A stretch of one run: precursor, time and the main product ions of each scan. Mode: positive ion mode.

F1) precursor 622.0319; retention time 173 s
**dominant (>50%)** 622.027
**minor (5-20%)** 203.972, 229.926, 229.983, 265.944, 279.906, 290.920, 337.177, 349.966, 381.273, 432.134, 475.996, 480.904, 514.358

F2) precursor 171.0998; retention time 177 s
**dominant (>50%)** 171.100
**minor (5-20%)** 90.904, 129.982, 148.019, 149.935, 152.114, 154.007
**trace (<5%)** 83.085, 126.145, 130.967

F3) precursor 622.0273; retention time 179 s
**dominant (>50%)** 622.028
**minor (5-20%)** 190.970, 212.915, 225.931, 245.910, 272.909, 292.921, 373.081, 393.963, 395.066, 462.500, 476.000, 536.569, 541.015

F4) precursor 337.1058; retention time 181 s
**dominant (>50%)** 337.109
**minor (5-20%)** 133.972, 172.989, 189.064, 233.974, 236.003, 240.073, 265.964, 274.022, 287.855, 291.056, 325.395, 328.886, 333.985

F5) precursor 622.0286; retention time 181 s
**dominant (>50%)** 622.023
**minor (5-20%)** 212.915, 224.971, 225.931, 266.995, 273.917, 393.976, 395.977, 441.418, 457.998, 490.062, 539.996, 557.986, 574.965

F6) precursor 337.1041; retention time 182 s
**dominant (>50%)** 337.106
**minor (5-20%)** 146.034, 177.010, 177.061, 218.961, 228.855, 230.846, 237.011, 248.045, 261.907, 273.067, 289.902, 289.923, 293.089

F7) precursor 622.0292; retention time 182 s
**dominant (>50%)** 622.031
**minor (5-20%)** 191.949, 204.946, 226.913, 267.940, 271.951, 316.948, 331.958, 347.959, 361.779, 393.977, 435.985, 521.925, 524.930

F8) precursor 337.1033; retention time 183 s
**dominant (>50%)** 337.107
**minor (5-20%)** 183.205, 232.987, 259.001, 272.043, 299.091, 313.171, 325.182, 333.147
**trace (<5%)** 219.084, 238.024, 303.881, 334.048, 335.022

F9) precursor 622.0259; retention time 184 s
**dominant (>50%)** 622.029
**minor (5-20%)** 212.917, 246.921, 251.101, 265.948, 270.935, 291.951, 322.801, 323.067, 332.216, 351.956, 354.899, 387.430, 540.017

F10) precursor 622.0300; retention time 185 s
**dominant (>50%)** 622.025
**minor (5-20%)** 117.032, 145.033, 175.032, 228.911, 244.932, 248.077, 252.930, 291.936, 292.957, 329.957, 393.965, 457.986, 497.395

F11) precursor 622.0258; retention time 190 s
**dominant (>50%)** 622.031
**major (20-50%)** 269.930
**minor (5-20%)** 220.933, 223.995, 226.920, 227.915, 288.929, 327.938, 330.995, 341.139, 471.884, 504.149, 540.000, 559.001

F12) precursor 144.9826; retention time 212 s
**dominant (>50%)** 121.966, 144.981
**major (20-50%)** 131.961
**minor (5-20%)** 132.952, 133.952, 136.053
**trace (<5%)** 84.960, 122.930, 129.092

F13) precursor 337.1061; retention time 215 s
**dominant (>50%)** 337.104
**minor (5-20%)** 125.034, 187.058, 216.125, 218.861, 278.919, 286.018, 290.065, 292.957, 302.091, 313.070, 321.957, 327.163, 333.949

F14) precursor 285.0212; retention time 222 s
**dominant (>50%)** 156.014, 285.023
**minor (5-20%)** 108.046, 109.102, 118.089, 155.027, 184.070, 220.014, 242.994, 262.044, 266.172, 270.107
**trace (<5%)** 156.111, 257.992

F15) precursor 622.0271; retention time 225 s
**dominant (>50%)** 622.034
**minor (5-20%)** 177.057, 243.948, 264.932, 272.135, 331.953, 376.920, 417.217, 461.889, 464.663, 465.846, 466.895, 539.987, 620.174

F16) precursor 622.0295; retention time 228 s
**dominant (>50%)** 622.025
**minor (5-20%)** 202.966, 207.952, 214.056, 246.944, 288.931, 311.954, 369.879, 424.319, 431.898, 461.455, 477.996, 517.911, 571.576

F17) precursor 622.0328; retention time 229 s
**dominant (>50%)** 622.032
**minor (5-20%)** 191.116, 244.923, 269.936, 274.934, 309.951, 352.967, 388.992, 392.850, 447.799, 455.996, 477.988, 507.095, 551.982

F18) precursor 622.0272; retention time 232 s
**dominant (>50%)** 622.033
**minor (5-20%)** 232.919, 268.992, 283.954, 289.999, 292.983, 300.034, 352.961, 393.973, 415.994, 433.986, 475.855, 540.008, 558.006

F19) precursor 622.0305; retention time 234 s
**dominant (>50%)** 622.026
**minor (5-20%)** 185.946, 287.951, 317.869, 331.945, 351.964, 382.992, 442.914, 478.999, 487.216, 526.314, 540.007, 540.045, 605.120

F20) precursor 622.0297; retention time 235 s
**dominant (>50%)** 622.032
**minor (5-20%)** 228.946, 239.001, 258.025, 269.942, 326.089, 395.733, 398.732, 430.962, 456.002, 476.118, 480.049, 547.026, 578.769

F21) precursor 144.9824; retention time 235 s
**dominant (>50%)** 121.966, 144.984
**major (20-50%)** 131.961
**minor (5-20%)** 84.956, 121.016, 121.931, 122.018, 122.958, 125.977, 130.023, 134.037, 139.022
**trace (<5%)** 123.963

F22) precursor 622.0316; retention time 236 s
**dominant (>50%)** 622.026
**minor (5-20%)** 198.870, 244.984, 245.961, 246.929, 267.935, 269.948, 381.022, 431.862, 475.994, 518.034, 521.030, 548.899, 590.267

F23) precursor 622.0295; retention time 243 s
**dominant (>50%)** 622.027
**minor (5-20%)** 132.966, 184.959, 206.969, 214.934, 248.985, 330.025, 331.951, 371.961, 393.939, 416.806, 477.997, 486.097, 496.866

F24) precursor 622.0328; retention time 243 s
**dominant (>50%)** 622.026
**minor (5-20%)** 123.011, 342.982, 346.962, 435.535, 456.981, 477.997, 484.934, 486.905, 491.976, 527.058, 540.036, 547.008, 574.060

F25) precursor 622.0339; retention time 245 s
**dominant (>50%)** 622.026
**minor (5-20%)** 212.929, 227.929, 245.936, 267.952, 269.940, 287.942, 396.997, 398.933, 413.977, 477.985, 514.526, 539.882, 540.003

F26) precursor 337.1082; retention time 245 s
**dominant (>50%)** 337.105
**minor (5-20%)** 155.028, 173.029, 177.051, 181.080, 209.082, 212.926, 219.935, 221.161, 228.881, 230.934, 241.926, 279.120, 322.855

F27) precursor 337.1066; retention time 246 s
**dominant (>50%)** 337.106
**minor (5-20%)** 117.093, 153.897, 163.051, 167.071, 204.020, 241.967, 265.992, 276.021, 286.104, 294.855, 308.890, 314.028, 315.100

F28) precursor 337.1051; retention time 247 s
**dominant (>50%)** 337.104
**minor (5-20%)** 115.074, 202.968, 209.115, 237.092, 279.925, 285.028, 287.049, 302.056, 309.081, 315.036, 318.243, 326.081, 330.010

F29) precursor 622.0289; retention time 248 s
**dominant (>50%)** 622.028
**minor (5-20%)** 128.975, 159.010, 186.014, 209.952, 245.950, 246.915, 250.922, 253.885, 267.943, 330.944, 367.089, 384.867, 540.001

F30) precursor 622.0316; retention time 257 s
**dominant (>50%)** 622.030
**minor (5-20%)** 123.044, 161.065, 198.020, 227.931, 247.925, 265.946, 351.959, 362.384, 436.996, 461.819, 568.967, 600.420, 602.038

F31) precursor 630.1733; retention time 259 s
**dominant (>50%)** 303.088, 304.091, 377.053, 476.118, 630.171
**major (20-50%)** 129.053, 153.019, 177.053, 341.040, 449.157, 483.128
**minor (5-20%)** 331.110, 395.067, 431.130

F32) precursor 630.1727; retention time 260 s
**dominant (>50%)** 303.089
**major (20-50%)** 147.048, 153.019, 177.055, 178.060, 309.006, 331.103, 352.920, 393.975, 413.121, 470.799, 476.118, 540.895, 588.112

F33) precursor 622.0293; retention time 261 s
**dominant (>50%)** 622.030
**major (20-50%)** 477.987
**minor (5-20%)** 125.972, 229.915, 298.055, 307.946, 348.338, 373.971, 462.073, 493.777, 496.876, 536.914, 540.013, 568.941

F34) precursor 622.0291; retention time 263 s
**dominant (>50%)** 622.031
**major (20-50%)** 589.703
**minor (5-20%)** 136.013, 268.985, 291.946, 308.093, 309.990, 336.950, 409.057, 411.018, 476.317, 507.373, 540.004, 554.870

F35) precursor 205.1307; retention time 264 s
**dominant (>50%)** 205.128
**major (20-50%)** 178.120
**minor (5-20%)** 84.959, 84.970, 106.036, 140.952, 152.897, 155.044, 175.116, 179.001, 180.084, 181.997, 189.045, 198.961

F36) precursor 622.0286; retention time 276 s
**dominant (>50%)** 622.030
**minor (5-20%)** 227.995, 246.916, 288.934, 289.890, 290.827, 336.909, 345.027, 349.969, 476.993, 500.509, 519.933, 523.787, 540.005

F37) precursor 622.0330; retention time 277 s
**dominant (>50%)** 622.026
**minor (5-20%)** 227.895, 311.944, 321.928, 331.955, 350.399, 374.958, 380.748, 454.356, 464.713, 475.989, 531.844, 540.009, 545.858

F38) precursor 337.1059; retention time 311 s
**dominant (>50%)** 337.105
**minor (5-20%)** 144.989, 201.071, 205.867, 209.081, 210.022, 253.023, 259.062, 269.913, 285.015, 297.079, 301.929, 313.901, 335.106

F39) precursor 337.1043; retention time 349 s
**dominant (>50%)** 337.105
**minor (5-20%)** 101.058, 117.076, 150.065, 175.021, 209.148, 220.017, 260.990, 291.174, 305.918, 306.902, 313.905, 332.835, 335.101

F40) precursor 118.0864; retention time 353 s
**dominant (>50%)** 118.088
**minor (5-20%)** 116.987

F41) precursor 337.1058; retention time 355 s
**dominant (>50%)** 337.106
**minor (5-20%)** 139.007, 141.002, 163.032, 213.001, 237.158, 238.037, 249.924, 252.913, 277.064, 278.916, 282.900, 312.862, 325.990

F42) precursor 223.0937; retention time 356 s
**dominant (>50%)** 223.097
**minor (5-20%)** 90.980, 120.984, 125.985, 141.925, 142.096, 143.998, 153.072, 159.081, 171.980, 177.024, 177.131, 183.032, 198.978

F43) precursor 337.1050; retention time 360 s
**dominant (>50%)** 337.104
**minor (5-20%)** 139.076, 188.034, 235.003, 236.007, 238.949, 258.041, 268.043, 269.949, 286.045, 303.937, 323.889, 329.968, 333.168

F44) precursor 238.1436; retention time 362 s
**dominant (>50%)** 238.143
**major (20-50%)** 178.124
**minor (5-20%)** 99.989, 109.063, 168.016, 171.078, 177.016, 194.986, 201.962, 209.095, 214.918, 217.070, 218.982, 223.095

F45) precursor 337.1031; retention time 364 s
**dominant (>50%)** 337.106
**minor (5-20%)** 95.044, 112.994, 219.983, 235.134, 253.999, 256.911, 270.915, 274.911, 276.871, 285.133, 290.979, 333.909, 335.148

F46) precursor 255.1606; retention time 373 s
**dominant (>50%)** 195.137
**major (20-50%)** 255.161
**minor (5-20%)** 105.042, 121.073, 123.083, 147.120, 147.992, 151.145, 154.003, 186.002, 194.044, 221.131, 249.942, 250.944

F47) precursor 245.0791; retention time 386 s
**dominant (>50%)** 245.077
**minor (5-20%)** 144.919, 150.076, 155.024, 159.969, 163.001, 173.988, 179.937, 185.994, 191.056, 198.864, 201.997, 206.978, 227.050

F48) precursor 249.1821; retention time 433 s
**dominant (>50%)** 249.182
**minor (5-20%)** 159.136, 160.987, 163.084, 164.019, 168.933, 176.039, 181.122, 191.979, 200.077, 211.052, 233.924, 234.987, 239.940

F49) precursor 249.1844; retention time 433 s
**dominant (>50%)** 249.184
**minor (5-20%)** 149.045, 169.995, 183.059, 187.022, 206.022, 212.141, 212.983, 215.025, 218.132, 227.964, 231.033, 234.043, 246.998

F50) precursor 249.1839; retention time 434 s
**dominant (>50%)** 249.183
**minor (5-20%)** 109.101, 151.145, 156.002, 157.011, 167.975, 169.983, 185.967, 186.964, 186.993, 194.132, 203.935, 207.897, 211.985

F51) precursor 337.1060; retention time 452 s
**dominant (>50%)** 337.103
**minor (5-20%)** 162.968, 181.970, 183.081, 235.958, 252.909, 253.040, 266.102, 285.781, 288.988, 335.179

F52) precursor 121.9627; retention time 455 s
**dominant (>50%)** 121.964
**minor (5-20%)** 79.085, 98.944, 99.949, 113.962

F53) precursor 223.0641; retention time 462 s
**dominant (>50%)** 223.064
**major (20-50%)** 207.033
**minor (5-20%)** 163.928, 163.981, 186.031, 187.031, 190.999, 191.996, 196.008, 204.943, 208.949, 209.015, 209.099, 210.028

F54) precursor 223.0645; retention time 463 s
**dominant (>50%)** 223.065
**major (20-50%)** 186.028, 200.974, 209.009
**minor (5-20%)** 123.050, 129.995, 158.016, 178.991, 188.166, 196.979, 207.049, 218.020, 219.977, 221.144

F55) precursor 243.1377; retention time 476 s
**dominant (>50%)** 243.135
**major (20-50%)** 175.985
**minor (5-20%)** 133.972, 134.944, 141.920, 148.920, 156.033, 157.921, 167.992, 177.954, 179.955, 197.219, 206.997, 230.074

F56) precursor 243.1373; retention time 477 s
**dominant (>50%)** 243.139
**minor (5-20%)** 76.996, 141.959, 159.971, 172.982, 177.926, 182.987, 193.032, 194.134, 196.964, 204.020, 210.896, 214.009, 229.994

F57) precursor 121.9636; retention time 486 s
**dominant (>50%)** 94.018, 103.955, 111.936
**major (20-50%)** 98.941

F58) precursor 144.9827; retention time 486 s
**dominant (>50%)** 121.966, 144.981
**minor (5-20%)** 84.959, 103.955, 125.937, 131.962
**trace (<5%)** 122.067, 122.956, 122.980, 130.989, 143.005

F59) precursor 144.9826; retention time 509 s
**dominant (>50%)** 121.966, 144.981
**major (20-50%)** 131.960
**minor (5-20%)** 123.967
**trace (<5%)** 123.854, 131.935

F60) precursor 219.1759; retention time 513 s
**dominant (>50%)** 219.177
**minor (5-20%)** 90.978, 123.955, 137.084, 143.037, 153.039, 155.975, 159.943, 162.920, 177.944, 194.993, 198.243, 201.164, 208.022

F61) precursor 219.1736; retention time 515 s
**dominant (>50%)** 141.965, 159.000, 159.940, 167.085, 202.877, 203.141
**major (20-50%)** 108.964, 112.029, 113.963, 137.920, 140.000, 146.997, 168.969, 197.011

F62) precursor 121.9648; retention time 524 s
**dominant (>50%)** 121.965
**minor (5-20%)** 95.076, 107.025, 110.028, 119.033

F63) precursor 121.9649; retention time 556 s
**dominant (>50%)** 121.964
**minor (5-20%)** 80.925, 97.027, 99.951, 102.889, 103.955, 113.964
**trace (<5%)** 115.956

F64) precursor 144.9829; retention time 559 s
**dominant (>50%)** 121.967, 144.984
**major (20-50%)** 131.962
**minor (5-20%)** 123.964
**trace (<5%)** 84.959, 117.950, 122.969, 133.955

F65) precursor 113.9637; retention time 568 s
**dominant (>50%)** 91.002
**major (20-50%)** 90.948, 91.999, 100.006, 103.013
**minor (5-20%)** 82.995, 90.002, 100.047, 100.064, 100.089, 113.967

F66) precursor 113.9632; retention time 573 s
**dominant (>50%)** 91.000, 103.006, 113.963
**major (20-50%)** 91.999, 93.006, 100.006, 102.011
**minor (5-20%)** 81.996, 82.923, 82.993, 101.008

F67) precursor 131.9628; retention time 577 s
**dominant (>50%)** 121.965
**minor (5-20%)** 80.931, 86.038, 101.020, 103.947, 105.941
**trace (<5%)** 131.961

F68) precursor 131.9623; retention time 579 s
**dominant (>50%)** 121.963
**major (20-50%)** 111.021, 131.962
**minor (5-20%)** 86.096, 109.027, 120.025, 122.972

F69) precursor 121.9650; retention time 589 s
**dominant (>50%)** 121.966
**minor (5-20%)** 92.904, 98.941, 103.957, 108.938

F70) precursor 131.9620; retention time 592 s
**dominant (>50%)** 121.966
**minor (5-20%)** 103.950, 103.971, 107.950, 115.967, 125.956, 131.962
**trace (<5%)** 113.960

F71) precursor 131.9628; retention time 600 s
**dominant (>50%)** 121.966
**major (20-50%)** 131.964
**minor (5-20%)** 98.986, 107.940, 117.930, 121.038, 123.955

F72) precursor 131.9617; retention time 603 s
**dominant (>50%)** 121.965
**major (20-50%)** 107.943, 131.963
**minor (5-20%)** 82.927, 86.099, 117.931, 122.968
**trace (<5%)** 123.966

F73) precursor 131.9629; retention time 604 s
**dominant (>50%)** 121.967
**major (20-50%)** 131.962
**minor (5-20%)** 103.956
**trace (<5%)** 109.028, 123.964

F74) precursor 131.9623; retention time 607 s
**dominant (>50%)** 121.967
**major (20-50%)** 131.962
**minor (5-20%)** 103.967, 107.943

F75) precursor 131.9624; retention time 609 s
**dominant (>50%)** 121.966
**minor (5-20%)** 89.930, 98.006, 107.940, 123.965, 131.964
**trace (<5%)** 103.945, 109.940

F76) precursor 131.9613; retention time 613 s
**dominant (>50%)** 121.966
**major (20-50%)** 107.943, 131.963
**minor (5-20%)** 103.958, 117.937, 117.949
**trace (<5%)** 89.933, 123.958

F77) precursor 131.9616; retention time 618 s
**dominant (>50%)** 121.965
**major (20-50%)** 131.964
**minor (5-20%)** 79.997, 98.018, 103.946, 105.941, 107.942
**trace (<5%)** 86.093, 99.014, 123.951

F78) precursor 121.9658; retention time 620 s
**dominant (>50%)** 121.965
**minor (5-20%)** 98.943
**trace (<5%)** 79.992, 80.933, 96.995, 97.991, 108.936, 113.970

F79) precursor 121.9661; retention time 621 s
**dominant (>50%)** 121.965
**trace (<5%)** 80.933, 116.000

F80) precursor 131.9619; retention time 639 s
**dominant (>50%)** 121.967
**major (20-50%)** 131.964
**minor (5-20%)** 108.915, 123.944
**trace (<5%)** 92.902, 116.968

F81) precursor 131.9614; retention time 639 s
**dominant (>50%)** 121.967
**minor (5-20%)** 107.942, 115.964, 131.963
**trace (<5%)** 116.970

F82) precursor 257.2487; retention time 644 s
**dominant (>50%)** 257.250
**minor (5-20%)** 87.046, 117.094, 153.126, 174.084, 216.962

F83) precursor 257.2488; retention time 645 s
**dominant (>50%)** 257.250
**major (20-50%)** 85.100
**minor (5-20%)** 105.948, 117.091, 119.015, 139.109, 159.933, 183.945, 187.168, 192.993, 193.080, 212.143, 214.968, 230.978

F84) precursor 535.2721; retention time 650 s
**dominant (>50%)** 535.270
**minor (5-20%)** 325.683, 389.182, 405.215, 406.215, 420.228, 435.252, 447.220, 507.283, 508.278
**trace (<5%)** 177.113, 186.133, 300.117, 506.224

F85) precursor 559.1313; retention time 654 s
**dominant (>50%)** 559.133
**minor (5-20%)** 367.986, 374.108, 518.145
**trace (<5%)** 87.977, 143.962, 224.069, 225.047, 297.086, 340.197, 373.105, 484.206, 494.873, 556.998

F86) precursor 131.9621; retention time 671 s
**dominant (>50%)** 121.966
**major (20-50%)** 131.961
**minor (5-20%)** 107.941, 108.938, 112.018, 122.970
**trace (<5%)** 103.944

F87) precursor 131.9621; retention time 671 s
**dominant (>50%)** 121.966
**major (20-50%)** 131.961

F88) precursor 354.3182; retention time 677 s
**dominant (>50%)** 331.301, 354.318
**major (20-50%)** 313.302, 332.310
**minor (5-20%)** 95.013, 129.074, 131.052, 174.105, 223.095, 314.290, 331.238, 333.304, 340.932, 345.222

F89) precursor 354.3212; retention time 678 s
**dominant (>50%)** 331.303, 354.318
**major (20-50%)** 313.299
**minor (5-20%)** 95.015, 103.061, 123.046, 133.926, 137.064, 183.015, 287.005, 314.302, 332.303, 337.107, 339.252

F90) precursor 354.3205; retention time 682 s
**dominant (>50%)** 331.304
**major (20-50%)** 313.290, 332.305, 354.319
**minor (5-20%)** 75.027, 95.011, 129.077, 131.095, 231.868, 239.118, 293.267, 295.286, 313.270, 352.775

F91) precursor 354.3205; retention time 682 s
**dominant (>50%)** 331.303, 354.320
**major (20-50%)** 147.086, 331.272
**minor (5-20%)** 75.025, 77.004, 80.948, 121.068, 139.964, 219.880, 233.193, 259.875, 331.350, 332.301

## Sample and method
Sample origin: Citrus sinensis
Instrument: maXis 4G
Sample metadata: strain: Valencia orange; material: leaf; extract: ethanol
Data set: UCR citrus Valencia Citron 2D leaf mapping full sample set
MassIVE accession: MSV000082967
